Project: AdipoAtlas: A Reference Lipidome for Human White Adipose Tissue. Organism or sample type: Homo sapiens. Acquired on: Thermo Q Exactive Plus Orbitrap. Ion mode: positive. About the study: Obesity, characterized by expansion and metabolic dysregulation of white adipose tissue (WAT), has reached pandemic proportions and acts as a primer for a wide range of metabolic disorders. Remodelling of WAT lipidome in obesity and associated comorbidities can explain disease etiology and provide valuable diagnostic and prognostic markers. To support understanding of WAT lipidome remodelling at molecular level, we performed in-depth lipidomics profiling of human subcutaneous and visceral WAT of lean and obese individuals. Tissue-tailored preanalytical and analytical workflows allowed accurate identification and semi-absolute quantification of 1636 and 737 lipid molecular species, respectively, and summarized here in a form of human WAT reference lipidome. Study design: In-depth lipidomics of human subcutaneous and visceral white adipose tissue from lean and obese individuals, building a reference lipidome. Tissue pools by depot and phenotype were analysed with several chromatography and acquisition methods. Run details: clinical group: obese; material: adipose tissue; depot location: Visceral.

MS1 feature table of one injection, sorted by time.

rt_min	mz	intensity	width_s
11.82	175.975	2.6e5	12
11.83	202.014	2.6e5	21
11.84	176.023	1.0e6	17
11.84	259.148	2.1e5	12
11.85	184.062	1.7e5	19
11.86	165.051	1.6e6	19
11.86	184.003	4.0e5	27
11.86	156.981	2.3e5	13
11.87	151.098	1.8e6	4
11.87	153.114	1.8e6	4
11.87	165.114	1.2e6	3
11.87	192.125	9.3e5	3
11.87	178.109	9.1e5	4
11.87	202.994	8.4e5	7
11.87	167.129	7.1e5	3
11.87	194.140	5.5e5	3
11.87	180.125	5.0e5	3
11.87	223.097	4.9e5	7
11.87	204.125	4.4e5	3
11.87	177.114	4.3e5	3
11.87	179.129	3.6e5	3
11.87	235.012	3.5e5	18
11.87	206.140	3.5e5	4
11.87	169.145	3.0e5	3
11.87	181.145	2.7e5	3
11.87	208.156	2.3e5	3
11.87	205.120	1.9e5	6
11.87	158.973	1.2e6	43
11.89	276.196	2.0e5	15
11.94	223.097	5.6e5	4
11.95	205.086	1.7e5	17
12.03	223.097	5.2e5	10
12.07	276.196	2.1e5	6
12.12	193.145	2.2e5	8
12.20	297.157	2.0e5	5
12.21	190.109	2.1e6	28
12.21	217.120	1.0e6	29
12.21	208.119	5.8e5	75
12.21	220.156	3.9e5	30
12.21	152.101	3.8e5	29
12.21	168.113	3.6e5	106
12.21	244.131	2.8e5	9
12.21	193.145	2.8e5	5
12.21	227.104	2.7e5	6
12.21	241.120	2.5e5	89
12.21	192.088	2.4e5	28
12.21	268.131	2.3e5	6
12.21	233.115	2.3e5	8
12.21	235.130	2.1e5	10
12.21	247.130	2.0e5	29
12.21	195.161	1.9e5	23
12.21	187.098	1.8e5	5
12.21	259.167	1.8e5	59
12.26	193.145	3.6e5	2
12.26	166.134	3.2e5	7
12.29	223.097	4.7e5	17
12.29	276.196	1.8e5	13
12.31	214.085	4.6e5	16
12.32	193.145	2.8e5	4
12.32	187.098	1.8e5	5
12.33	214.085	4.9e5	15
12.38	193.145	2.7e5	4
12.40	276.196	1.8e5	3
12.42	274.178	2.0e5	16
12.42	187.098	1.9e5	8
12.45	193.145	2.1e5	4
12.45	276.196	2.0e5	2
12.46	214.085	4.3e5	5
12.50	193.145	2.5e5	3
12.55	171.102	1.9e5	11
12.55	205.086	1.8e5	8
12.58	187.098	2.1e5	8
12.58	223.119	1.7e5	7
12.61	193.145	2.9e5	7
12.61	171.124	2.0e5	97
12.64	276.196	2.3e5	5
12.66	207.124	2.1e5	47
12.66	209.103	2.0e5	43
12.67	175.098	8.7e5	21
12.67	193.145	3.8e5	3
12.67	200.093	3.5e5	60
12.67	177.077	2.6e5	43
12.67	214.108	2.4e5	9
12.67	187.098	2.4e5	3
12.67	168.077	1.9e5	53
12.68	176.093	1.9e6	76
12.68	179.129	1.3e6	71
12.68	206.140	1.3e6	39
12.68	167.093	1.2e6	71
12.68	152.118	1.1e6	16
12.68	155.129	1.1e6	75
12.68	202.109	1.0e6	89
12.68	231.135	9.6e5	56
12.68	181.108	8.2e5	71
12.68	169.145	7.9e5	78
12.68	164.093	7.4e5	89
12.68	229.120	7.3e5	56
12.68	233.151	7.2e5	91
12.68	218.140	5.9e5	56
12.68	152.082	5.9e5	43
